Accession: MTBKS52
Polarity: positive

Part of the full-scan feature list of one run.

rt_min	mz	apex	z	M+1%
16.52	689.533	1.5e1	-	-
16.52	619.450	1.4e1	-	-
16.53	630.596	3.8e1	-	-
16.53	678.684	3.3e1	-	-
16.53	102.130	2.5e1	-	-
16.53	528.555	1.5e1	-	-
16.53	927.240	1.1e1	-	-
16.54	607.593	4.5e1	-	-
16.54	658.633	3.4e1	-	-
16.54	522.507	3.2e1	-	-
16.54	663.467	2.9e1	-	-
16.54	519.466	2.1e1	-	-
16.54	626.558	2.0e1	-	-
16.54	533.481	1.7e1	-	-
16.54	327.248	1.5e1	-	-
16.54	679.453	9.1e0	-	-
16.55	632.607	5.1e1	-	-
16.55	536.523	4.9e1	-	-
16.55	590.569	4.9e1	-	-
16.55	550.532	4.6e1	-	-
16.55	182.194	4.5e1	-	-
16.55	509.483	2.4e1	-	-
16.56	660.632	4.4e1	-	-
16.56	618.602	4.3e1	-	-
16.56	635.613	3.4e1	-	-
16.56	642.592	3.1e1	-	-
16.56	645.613	2.7e1	-	-
16.56	679.696	2.0e1	-	-
16.56	494.472	1.8e1	-	-
16.56	639.229	1.7e1	-	-
16.56	105.955	1.3e1	-	-
16.57	568.576	4.9e1	-	-
16.57	563.524	3.1e1	-	-
16.57	146.987	3.0e1	-	-
16.57	511.507	1.3e1	-	-
16.57	145.960	1.0e1	-	-
16.57	554.567	4.3e1	-	-
16.57	704.692	3.5e1	-	-
16.57	686.645	2.5e1	-	-
16.57	613.200	2.2e1	-	-
16.57	691.542	2.0e1	-	-
16.57	523.515	1.5e1	-	-
16.58	595.593	4.2e1	-	-
16.58	652.675	3.6e1	-	-
16.58	413.282	3.2e1	-	-
16.58	526.431	1.7e1	-	-
16.58	466.438	1.3e1	-	-
16.58	182.967	9.1e0	-	-
16.59	582.588	4.8e1	-	-
16.59	581.575	4.0e1	-	-
16.59	621.615	3.9e1	-	-
16.59	656.598	3.8e1	1	51
16.59	112.017	3.3e1	-	-
16.59	572.514	3.0e1	-	-
16.59	612.534	2.6e1	-	-
16.59	569.584	2.3e1	-	-
16.59	703.692	1.6e1	-	-
16.59	575.396	9.1e0	-	-
16.60	564.546	5.0e1	-	-
16.60	553.559	2.9e1	-	-
16.60	549.514	2.5e1	-	-
16.60	546.498	2.4e1	-	-
16.60	680.707	2.3e1	-	-
16.60	640.563	2.3e1	-	-
16.60	139.994	2.1e1	-	-
16.60	542.571	2.0e1	-	-
16.60	533.376	1.8e1	-	-
16.60	614.185	1.2e1	-	-
16.60	129.991	1.2e1	-	-
16.61	650.643	5.2e1	-	-
16.61	615.549	3.5e1	-	-
16.61	649.640	2.7e1	-	-
16.61	331.216	1.7e1	-	-
16.61	583.609	1.7e1	-	-
16.61	512.409	1.2e1	-	-
16.61	358.265	1.0e1	-	-
16.62	582.595	5.2e1	-	-
16.62	601.531	2.8e1	-	-
16.62	561.522	2.4e1	-	-
16.62	663.660	2.2e1	-	-
16.62	143.965	1.7e1	-	-
16.62	630.586	4.5e1	-	-
16.62	593.578	4.1e1	-	-
16.62	485.388	3.7e1	1	24
16.62	602.574	3.6e1	-	-
16.62	633.616	3.5e1	-	-
16.62	529.413	2.9e1	-	-
16.62	703.585	2.8e1	-	-
16.62	217.111	2.6e1	-	-
16.62	589.540	2.5e1	-	-
16.62	587.532	2.1e1	-	-
16.62	506.464	2.0e1	-	-
16.62	671.612	1.8e1	-	-
16.63	573.522	2.9e1	-	-
16.63	507.473	2.2e1	-	-
16.63	559.477	1.6e1	-	-
16.63	147.938	1.6e1	-	-
16.63	708.514	1.4e1	-	-
16.63	102.072	1.0e1	-	-
16.64	650.661	5.2e1	-	-
